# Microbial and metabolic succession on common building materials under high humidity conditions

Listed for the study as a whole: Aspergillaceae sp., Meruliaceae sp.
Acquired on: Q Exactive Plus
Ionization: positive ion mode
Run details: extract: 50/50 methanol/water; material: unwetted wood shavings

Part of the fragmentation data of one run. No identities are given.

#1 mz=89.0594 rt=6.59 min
89.059:11%
72.081:28%
72.044:74%
70.065:60%
61.029:80%
56.965:100%

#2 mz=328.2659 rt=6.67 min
246.232:6%
167.034:10%
148.864:4%
117.073:7%
98.984:100%
93.036:4%
75.026:69%

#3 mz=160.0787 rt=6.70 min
141.958:10%
136.042:5%
133.065:8%
118.032:33%
113.964:100%
97.969:22%
92.052:19%
75.026:23%
72.937:21%
56.942:7%

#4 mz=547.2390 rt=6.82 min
384.014:6%
177.055:100%
175.119:27%
145.029:13%

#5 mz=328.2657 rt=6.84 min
305.146:5%
286.218:7%
272.104:5%
185.045:6%
167.034:23%
117.073:5%
98.984:100%
83.902:4%
75.026:78%
55.061:4%

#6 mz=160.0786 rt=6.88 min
141.958:12%
136.042:11%
133.065:19%
118.032:62%
113.964:100%
97.969:22%
92.052:33%
75.026:44%
72.937:21%
56.942:9%

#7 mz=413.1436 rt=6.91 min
271.097:5%
194.090:4%
193.085:25%
177.054:41%
175.075:14%
138.063:13%
137.060:100%

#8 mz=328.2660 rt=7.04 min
286.221:7%
283.038:13%
272.105:23%
265.028:9%
98.984:100%
89.042:5%
88.076:25%
75.026:89%

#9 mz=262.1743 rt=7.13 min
254.960:48%
251.051:47%
247.232:51%
245.081:100%
213.272:35%
152.886:28%

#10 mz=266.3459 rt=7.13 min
251.075:13%
248.064:100%
247.060:64%
211.990:14%
197.954:13%
181.049:22%
168.080:13%
163.039:17%
98.984:18%
97.028:19%

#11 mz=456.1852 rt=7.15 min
302.112:19%
301.106:100%
137.059:25%

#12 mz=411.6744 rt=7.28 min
311.128:4%
271.096:17%
193.086:28%
175.075:15%
163.075:6%
137.060:100%

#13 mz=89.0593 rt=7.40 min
84.953:70%
72.044:89%
71.086:43%
70.065:83%
67.087:38%
61.028:100%
56.965:91%
55.976:30%

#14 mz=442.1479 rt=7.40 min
442.149:100%
433.281:13%
427.124:8%
424.650:14%
416.276:13%
408.148:10%
400.257:8%
396.141:9%
370.882:6%
364.042:6%

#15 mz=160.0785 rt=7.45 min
141.958:13%
136.042:10%
133.065:13%
118.032:62%
113.963:100%
97.969:17%
92.052:33%
75.026:39%
74.042:8%
72.937:20%

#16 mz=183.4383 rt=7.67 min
141.958:48%
137.154:6%
118.841:6%
115.157:11%
113.963:100%
97.969:31%
72.937:18%
56.942:6%

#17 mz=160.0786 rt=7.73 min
141.959:15%
136.042:14%
133.064:17%
118.032:77%
113.964:100%
97.969:23%
92.053:43%
75.026:56%
74.042:11%
72.937:21%

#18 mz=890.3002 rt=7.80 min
353.101:10%
323.090:19%
317.102:12%
299.091:22%
295.096:17%
281.081:40%
271.096:23%
253.085:21%
147.044:12%
107.049:100%

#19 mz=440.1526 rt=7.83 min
297.102:11%
283.087:8%
273.102:9%
255.091:12%
253.086:9%
147.044:11%
119.049:8%
109.055:11%
108.052:49%
107.049:100%

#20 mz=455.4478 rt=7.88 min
385.060:14%
355.046:6%
337.036:7%
295.096:6%
281.080:16%
253.085:5%
241.086:5%
238.049:6%
229.044:13%
107.049:100%

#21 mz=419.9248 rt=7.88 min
335.092:7%
323.091:10%
295.096:30%
281.080:8%
253.086:10%
241.086:10%
147.044:16%
119.049:8%
108.052:10%
107.049:100%

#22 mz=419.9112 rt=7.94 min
323.090:10%
295.096:25%
281.081:10%
269.081:9%
253.086:8%
241.086:10%
203.034:5%
147.044:10%
108.052:10%
107.049:100%

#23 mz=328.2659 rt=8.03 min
303.753:5%
286.220:10%
150.067:45%
147.044:23%
137.060:33%
135.043:7%
117.073:15%
98.984:72%
93.036:8%
75.026:100%

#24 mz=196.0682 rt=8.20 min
177.054:4%
168.073:15%
167.070:72%
140.078:19%
139.075:100%
137.060:21%
124.052:35%

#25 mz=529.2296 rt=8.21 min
337.106:100%
325.107:18%
319.096:12%
307.096:6%
305.081:66%
213.055:7%
201.098:25%
201.055:48%
175.119:68%
137.060:44%

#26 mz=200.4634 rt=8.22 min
158.961:32%
135.945:7%
128.950:100%
117.935:20%
113.964:6%
107.950:10%
96.961:25%
88.968:6%
70.958:14%
55.935:6%

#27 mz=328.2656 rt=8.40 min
304.229:5%
297.075:22%
286.220:7%
162.067:9%
151.039:16%
150.067:5%
137.059:8%
117.073:6%
98.984:64%
75.026:100%

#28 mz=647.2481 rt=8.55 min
297.113:9%
272.100:10%
271.096:100%
265.086:8%
259.096:15%
221.059:15%
211.075:20%
193.065:8%
183.080:14%
137.059:39%

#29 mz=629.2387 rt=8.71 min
297.111:8%
277.086:10%
271.096:19%
265.086:17%
247.061:8%
161.059:7%
151.039:31%
149.060:16%
137.059:100%
97.028:38%

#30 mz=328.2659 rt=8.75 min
311.091:65%
304.230:9%
286.220:7%
279.065:27%
251.069:8%
137.060:36%
117.073:8%
98.984:78%
93.036:8%
75.026:100%
